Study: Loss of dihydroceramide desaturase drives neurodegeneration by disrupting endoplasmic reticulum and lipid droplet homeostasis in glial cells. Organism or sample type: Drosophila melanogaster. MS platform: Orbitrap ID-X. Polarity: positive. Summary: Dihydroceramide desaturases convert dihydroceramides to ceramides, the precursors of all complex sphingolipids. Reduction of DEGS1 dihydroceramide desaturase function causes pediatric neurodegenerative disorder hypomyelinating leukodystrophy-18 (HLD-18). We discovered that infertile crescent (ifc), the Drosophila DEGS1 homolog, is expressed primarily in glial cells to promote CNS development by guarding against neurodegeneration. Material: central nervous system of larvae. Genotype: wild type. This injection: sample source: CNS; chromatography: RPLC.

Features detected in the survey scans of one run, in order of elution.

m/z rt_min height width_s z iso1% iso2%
777.487 1.32 6.4e4 2 - - -
552.605 1.32 6.3e4 2 - - -
622.963 1.32 6.2e4 3 - - -
224.906 1.32 6.2e4 4 - - -
531.820 1.32 6.2e4 3 - - -
666.525 1.32 6.1e4 2 - - -
496.687 1.32 6.0e4 2 - - -
476.705 1.32 5.9e4 2 - - -
318.773 1.32 5.9e4 2 - - -
578.628 1.32 5.8e4 2 - - -
318.227 1.32 5.5e4 3 - - -
924.382 1.32 5.4e4 2 - - -
982.341 1.32 5.4e4 2 - - -
442.816 1.32 5.4e4 3 - - -
387.882 1.32 5.4e4 2 - - -
589.778 1.32 4.9e4 2 - - -
380.816 1.32 4.9e4 3 - - -
926.380 1.32 4.7e4 2 - - -
647.737 1.32 4.6e4 2 - - -
778.448 1.32 4.6e4 2 - - -
840.448 1.32 4.6e4 2 - - -
565.752 1.32 4.5e4 2 - - -
574.682 1.32 4.4e4 2 - - -
390.249 1.32 4.4e4 4 - - -
473.861 1.32 4.1e4 2 - - -
390.799 1.32 2.7e5 3 - - -
382.767 1.32 2.6e5 2 - - -
220.019 1.32 2.3e5 5 - - -
440.725 1.32 2.3e5 2 - - -
450.754 1.32 2.0e5 3 - - -
458.786 1.32 1.9e5 3 - - -
442.722 1.32 1.9e5 2 - - -
324.808 1.32 1.9e5 3 - - -
508.713 1.32 1.8e5 3 - - -
466.749 1.32 1.7e5 3 - - -
266.850 1.32 1.7e5 3 - - -
408.790 1.32 1.5e5 4 - - -
264.852 1.32 1.5e5 4 - - -
380.770 1.32 1.5e5 3 - - -
452.751 1.32 1.5e5 3 - - -
394.793 1.32 1.5e5 4 - - -
273.962 1.32 1.4e5 3 - - -
448.757 1.32 1.4e5 3 - - -
516.745 1.32 1.4e5 3 - - -
438.728 1.32 1.4e5 2 - - -
510.710 1.32 1.3e5 3 - - -
464.752 1.32 1.3e5 3 - - -
568.668 1.32 1.3e5 2 - - -
576.700 1.32 1.3e5 3 - - -
406.793 1.32 1.3e5 4 - - -
299.960 1.32 1.2e5 4 - - -
566.671 1.32 1.1e5 2 - - -
413.906 1.32 1.0e5 4 - - -
360.788 1.32 9.6e4 5 - - -
524.708 1.32 9.6e4 3 - - -
478.702 1.32 9.2e4 3 - - -
362.785 1.32 9.1e4 4 - - -
646.685 1.32 8.8e4 3 - - -
526.704 1.32 8.8e4 2 - - -
506.716 1.32 8.7e4 2 3 81 -
468.746 1.32 8.5e4 2 - - -
634.659 1.32 7.6e4 2 - - -
626.627 1.32 7.5e4 2 - - -
570.665 1.32 7.4e4 2 - - -
549.010 1.32 7.3e4 3 - - -
420.744 1.32 6.9e4 2 - - -
544.693 1.32 6.9e4 3 - - -
361.960 1.32 6.8e4 5 - - -
306.823 1.32 6.6e4 5 - - -
505.796 1.32 6.5e4 2 - - -
580.694 1.32 6.5e4 2 - - -
642.691 1.32 6.5e4 3 - - -
522.711 1.32 6.3e4 3 - - -
582.666 1.32 6.3e4 2 - - -
480.699 1.32 6.3e4 3 - - -
529.823 1.32 6.2e4 2 - - -
548.687 1.32 6.0e4 3 - - -
418.746 1.32 5.9e4 3 - - -
640.625 1.32 5.9e4 2 - - -
319.949 1.32 5.6e4 3 - - -
642.622 1.32 5.4e4 2 - - -
449.835 1.32 5.2e4 3 - - -
441.901 1.32 4.9e4 2 - - -
650.654 1.32 4.8e4 2 - - -
584.663 1.32 4.8e4 2 - - -
444.720 1.32 4.6e4 2 - - -
268.847 1.32 4.5e4 2 - - -
339.978 1.32 4.1e4 2 - - -
518.742 1.33 1.9e5 3 - - -
520.739 1.33 1.2e5 3 - - -
704.643 1.33 7.5e4 2 - - -
702.646 1.33 6.7e4 3 - - -
534.736 1.33 6.6e4 3 - - -
208.891 1.34 2.7e5 4 - - -
460.783 1.34 2.6e5 3 - - -
586.729 1.34 1.9e5 3 - - -
433.093 1.34 1.8e5 5 - - -
334.837 1.34 1.6e5 3 - - -
332.840 1.34 1.6e5 3 - - -
584.732 1.34 1.4e5 3 - - -
530.767 1.34 1.3e5 3 - - -
578.697 1.34 1.3e5 3 - - -
588.726 1.34 1.3e5 3 - - -
644.688 1.34 1.3e5 3 - - -
462.780 1.34 1.2e5 3 - - -
554.721 1.34 1.2e5 4 - - -
546.690 1.34 1.0e5 3 - - -
276.878 1.34 9.0e4 4 - - -
712.675 1.34 8.5e4 3 - - -
559.039 1.34 8.2e4 4 - - -
574.703 1.34 7.9e4 3 - - -
770.634 1.34 5.9e4 2 - - -
336.834 1.34 5.5e4 2 - - -
348.835 1.34 5.2e4 4 - - -
838.621 1.34 4.9e4 2 - - -
596.758 1.34 2.7e5 3 - - -
594.761 1.34 2.4e5 3 - - -
664.745 1.34 2.1e5 3 - - -
246.868 1.34 2.1e5 5 - - -
280.092 1.34 1.9e5 2 - - -
416.822 1.34 1.7e5 4 - - -
654.716 1.34 1.7e5 3 - - -
274.881 1.34 1.6e5 4 - - -
556.718 1.34 1.5e5 3 - - -
472.809 1.34 1.2e5 3 - - -
476.778 1.34 1.1e5 3 - - -
608.784 1.34 1.0e5 3 - - -
656.713 1.34 1.0e5 2 - - -
790.691 1.34 9.2e4 3 - - -
544.765 1.34 8.5e4 3 - - -
258.933 1.34 8.1e4 4 - - -
428.775 1.34 7.8e4 4 - - -
734.730 1.34 7.8e4 3 - - -
558.715 1.34 7.2e4 3 - - -
858.679 1.34 7.1e4 2 - - -
272.949 1.34 6.6e4 3 - - -
792.688 1.34 6.5e4 2 - - -
532.739 1.34 6.2e4 2 - - -
550.825 1.34 5.7e4 3 - - -
590.723 1.34 4.8e4 2 - - -
528.770 1.35 3.2e5 4 - - -
294.939 1.35 2.8e5 3 - - -
526.773 1.35 2.5e5 3 - - -
380.845 1.35 2.0e5 4 - - -
314.855 1.35 1.8e5 4 - - -
404.821 1.35 1.8e5 3 - - -
484.810 1.35 1.5e5 4 - - -
598.755 1.35 1.5e5 3 - - -
474.781 1.35 1.3e5 4 - - -
284.910 1.35 1.3e5 4 - - -
652.719 1.35 1.3e5 3 - - -
266.075 1.35 1.2e5 3 - - -
370.817 1.35 1.2e5 5 - - -
214.990 1.35 1.1e5 3 - - -
418.819 1.35 1.1e5 3 - - -
632.737 1.35 1.0e5 3 - - -
372.814 1.35 9.5e4 3 - - -
486.807 1.35 9.3e4 4 - - -
868.708 1.35 7.8e4 3 - - -
788.694 1.35 6.6e4 2 - - -
475.927 1.35 6.3e4 2 - - -
627.026 1.35 5.7e4 3 - - -
417.968 1.35 4.7e4 2 - - -
407.940 1.35 4.4e4 3 - - -
435.935 1.35 4.3e4 3 - - -
670.711 1.35 4.3e4 2 - - -
584.808 1.36 3.2e5 3 - - -
448.833 1.36 3.1e5 3 - - -
574.779 1.36 3.0e5 3 - - -
750.793 1.36 2.8e5 3 - - -
742.762 1.36 2.8e5 3 - - -
506.791 1.36 2.7e5 3 - - -
740.764 1.36 2.6e5 3 - - -
290.876 1.36 2.5e5 4 - - -
752.790 1.36 2.3e5 3 - - -
732.733 1.36 2.2e5 3 - - -
426.851 1.36 2.2e5 4 - - -
566.747 1.36 2.1e5 3 - - -
818.781 1.36 2.1e5 3 - - -
662.748 1.36 2.1e5 3 - - -
808.752 1.36 2.1e5 2 - - -
281.994 1.36 2.0e5 3 - - -
438.804 1.36 2.0e5 3 - - -
730.736 1.36 2.0e5 2 - - -
508.789 1.36 1.9e5 3 - - -
206.055 1.36 1.9e5 5 - - -
296.009 1.36 1.7e5 2 - - -
576.776 1.36 1.7e5 3 - - -
722.704 1.36 1.7e5 3 - - -
564.750 1.36 1.6e5 3 - - -
652.795 1.36 1.6e5 3 - - -
810.749 1.36 1.6e5 3 - - -
309.989 1.36 1.6e5 3 - - -
666.742 1.36 1.6e5 3 - - -
800.720 1.36 1.5e5 2 - - -
440.801 1.36 1.5e5 3 - - -
355.058 1.36 1.5e5 2 - - -
540.796 1.36 1.5e5 3 - - -
886.768 1.36 1.4e5 2 - - -
496.763 1.36 1.4e5 4 - - -
226.045 1.36 1.4e5 3 - - -
878.736 1.36 1.3e5 2 - - -
414.850 1.36 1.3e5 3 - - -
644.763 1.36 1.2e5 2 - - -
518.817 1.36 1.2e5 3 - - -
450.830 1.36 1.1e5 3 - - -
552.797 1.36 1.1e5 3 - - -
268.962 1.36 1.1e5 3 - - -
720.783 1.36 1.1e5 3 - - -
676.771 1.36 1.1e5 2 - - -
720.707 1.36 1.1e5 3 - - -
778.741 1.36 1.1e5 2 - - -
710.754 1.36 1.1e5 3 - - -
954.755 1.36 1.1e5 2 - - -
500.804 1.36 1.1e5 3 - - -
542.768 1.36 1.0e5 3 - - -
712.751 1.36 1.0e5 2 - - -
768.712 1.36 9.8e4 3 - - -
724.701 1.36 9.5e4 3 - - -
374.858 1.36 9.4e4 3 - - -
634.735 1.36 9.2e4 2 - - -
798.723 1.36 9.2e4 3 - - -
562.826 1.36 9.0e4 3 - - -
523.062 1.36 8.6e4 4 - - -
744.759 1.36 8.5e4 3 - - -
946.724 1.36 8.4e4 3 - - -
622.709 1.36 8.4e4 2 - - -
228.037 1.36 8.2e4 3 - - -
936.695 1.36 8.2e4 3 - - -
701.393 1.36 8.2e4 4 - - -
285.989 1.36 8.0e4 3 - - -
292.873 1.36 7.9e4 3 - - -
866.710 1.36 7.6e4 2 - - -
830.807 1.36 7.4e4 2 - - -
690.696 1.36 7.4e4 3 - - -
486.734 1.36 7.4e4 3 - - -
618.813 1.36 7.2e4 2 - - -
846.728 1.36 7.2e4 2 - - -
770.710 1.36 7.0e4 3 - - -
287.070 1.36 7.0e4 2 - - -
700.725 1.36 6.9e4 2 - - -
926.666 1.36 6.7e4 2 - - -
400.874 1.36 6.6e4 5 - - -
836.700 1.36 6.5e4 2 - - -
428.848 1.36 6.5e4 3 - - -
346.863 1.36 6.5e4 2 - - -
637.055 1.36 5.9e4 3 - - -
702.722 1.36 5.7e4 3 - - -
275.960 1.36 5.7e4 2 - - -
458.832 1.36 5.6e4 3 - - -
286.907 1.36 5.5e4 3 - - -
802.717 1.36 5.1e4 2 - - -
1002.685 1.36 4.9e4 3 - - -
264.899 1.36 2.1e5 6 - - -
770.851 1.36 2.0e5 2 - - -
828.809 1.36 1.8e5 2 - - -
642.766 1.36 1.4e5 3 - - -
820.778 1.36 1.3e5 3 - - -
876.739 1.36 1.2e5 3 - - -
896.797 1.36 1.1e5 2 - - -
838.838 1.36 1.0e5 2 - - -
762.819 1.36 1.0e5 2 - - -
286.881 1.36 1.0e5 3 - - -
888.765 1.36 8.6e4 2 - - -
586.805 1.36 8.5e4 3 - - -
495.241 1.36 6.8e4 3 - - -
328.853 1.36 6.3e4 4 - - -
297.092 1.36 5.9e4 2 - - -
654.792 1.36 5.2e4 2 - - -
613.341 1.37 3.2e5 3 1 22 -
702.863 1.37 2.9e5 3 - - -
768.537 1.37 2.8e5 2 1 46 -
608.385 1.37 2.7e5 2 1 25 -
363.163 1.37 2.7e5 2 - - -
526.849 1.37 2.6e5 3 - - -
458.862 1.37 2.5e5 3 1 21 -
594.837 1.37 2.1e5 2 - - -
494.838 1.37 1.8e5 3 - - -
207.972 1.37 1.8e5 5 - - -
572.834 1.37 1.8e5 2 - - -
504.867 1.37 1.7e5 2 - - -
657.367 1.37 1.6e5 3 - - -
407.189 1.37 1.5e5 3 - - -
662.824 1.37 1.3e5 2 - - -
269.994 1.37 1.3e5 3 - - -
630.792 1.37 1.2e5 2 - - -
652.411 1.37 1.2e5 2 - - -
494.818 1.37 1.2e5 2 - - -
432.817 1.37 1.2e5 3 - - -
451.215 1.37 1.2e5 4 - - -
249.061 1.37 1.1e5 2 - - -
336.015 1.37 1.0e5 2 - - -
698.780 1.37 8.7e4 2 - - -
382.843 1.37 8.5e4 3 - - -
332.887 1.37 8.4e4 3 - - -
446.260 1.37 8.2e4 2 - - -
485.956 1.37 8.0e4 2 - - -
300.217 1.37 7.9e4 3 - - -
202.886 1.37 7.7e4 2 - - -
341.118 1.37 7.7e4 2 - - -
486.786 1.37 7.3e4 2 - - -
442.846 1.37 7.0e4 3 - - -
310.905 1.37 6.9e4 5 - - -
228.956 1.37 6.9e4 3 - - -
274.201 1.37 6.8e4 2 - - -
381.079 1.37 6.7e4 2 - - -
696.438 1.37 6.7e4 2 - - -
552.776 1.37 6.6e4 2 - - -
368.892 1.37 6.5e4 3 - - -
229.202 1.37 6.5e4 2 - - -
425.215 1.37 6.4e4 3 - - -
574.831 1.37 6.4e4 2 - - -
358.863 1.37 6.4e4 3 - - -
539.267 1.37 6.3e4 2 - - -
688.751 1.37 6.3e4 2 - - -
788.770 1.37 6.3e4 2 - - -
620.764 1.37 6.1e4 2 - - -
402.233 1.37 6.1e4 3 - - -
554.773 1.37 6.0e4 2 - - -
340.260 1.37 5.9e4 3 - - -
622.761 1.37 5.9e4 2 - - -
568.792 1.37 5.8e4 2 - - -
690.748 1.37 5.7e4 2 - - -
490.776 1.37 5.7e4 4 - - -
558.763 1.37 5.7e4 3 - - -
358.207 1.37 5.7e4 2 - - -
490.286 1.37 5.5e4 2 - - -
532.794 1.37 5.5e4 3 - - -
834.754 1.37 5.4e4 2 - - -
353.901 1.37 5.3e4 3 - - -
335.110 1.37 5.0e4 5 - - -
379.194 1.37 4.7e4 2 - - -
590.753 1.37 4.7e4 2 - - -
360.238 1.38 3.1e5 3 1 21 -
541.262 1.38 2.9e5 5 1 22 -
585.288 1.38 2.8e5 4 1 31 -
300.905 1.38 2.8e5 4 - - -
446.888 1.38 2.6e5 2 - - -
248.222 1.38 2.6e5 2 - - -
436.859 1.38 2.5e5 2 - - -
390.874 1.38 2.4e5 3 - - -
350.196 1.38 2.1e5 4 - - -
504.846 1.38 2.1e5 2 - - -
338.194 1.38 2.0e5 2 - - -
585.375 1.38 1.9e5 2 1 42 -
210.050 1.38 1.9e5 2 - - -
629.314 1.38 1.9e5 3 - - -
436.880 1.38 1.9e5 3 - - -
301.126 1.38 1.8e5 2 - - -
378.900 1.38 1.8e5 2 - - -
514.875 1.38 1.6e5 2 - - -
426.830 1.38 1.5e5 3 - - -
368.871 1.38 1.4e5 2 - - -
582.863 1.38 1.3e5 2 - - -
234.894 1.38 1.3e5 2 - - -
640.821 1.38 1.3e5 2 - - -
562.805 1.38 1.0e5 3 - - -
438.856 1.38 1.0e5 2 - - -
231.084 1.38 9.9e4 2 - - -
371.228 1.38 9.6e4 4 - - -
673.341 1.38 9.4e4 4 1 33 -
708.809 1.38 9.4e4 2 - - -
496.815 1.38 9.2e4 2 - - -
291.141 1.38 8.9e4 4 - - -
428.827 1.38 8.9e4 3 - - -
650.850 1.38 8.4e4 2 - - -
328.832 1.38 8.0e4 2 - - -
335.168 1.38 7.7e4 4 - - -
345.152 1.38 7.5e4 2 - - -
564.802 1.38 7.4e4 3 - - -
632.790 1.38 7.4e4 2 - - -
216.015 1.38 6.9e4 6 - - -
260.845 1.38 6.5e4 1 - - -
460.254 1.38 5.8e4 5 - - -
510.833 1.38 5.8e4 3 - - -
416.801 1.38 5.3e4 3 - - -
296.821 1.38 5.0e4 2 - - -
450.019 1.38 4.9e4 6 - - -
474.836 1.38 4.7e4 2 - - -
756.738 1.38 4.7e4 2 - - -
718.837 1.38 4.7e4 2 - - -
225.207 1.38 3.2e5 3 - - -
327.201 1.38 2.2e5 4 - - -
270.978 1.38 1.1e5 3 - - -
247.115 1.38 1.0e5 3 - - -
238.863 1.38 7.7e4 2 - - -
208.181 1.38 6.9e4 2 - - -
316.879 1.38 6.9e4 2 - - -
253.239 1.38 6.0e4 2 - - -
700.777 1.38 5.5e4 2 - - -
300.863 1.38 5.2e4 1 - - -
287.127 1.40 9.9e4 3 - - -
277.086 1.41 5.0e4 3 - - -
256.175 1.41 5.1e4 4 - - -
260.115 1.41 4.6e4 2 - - -
240.181 1.43 1.0e5 6 - - -
367.155 1.43 6.9e4 5 - - -
351.142 1.43 4.8e4 8 - - -
307.115 1.43 4.5e4 6 - - -
768.537 1.45 8.7e4 4 1 46 -
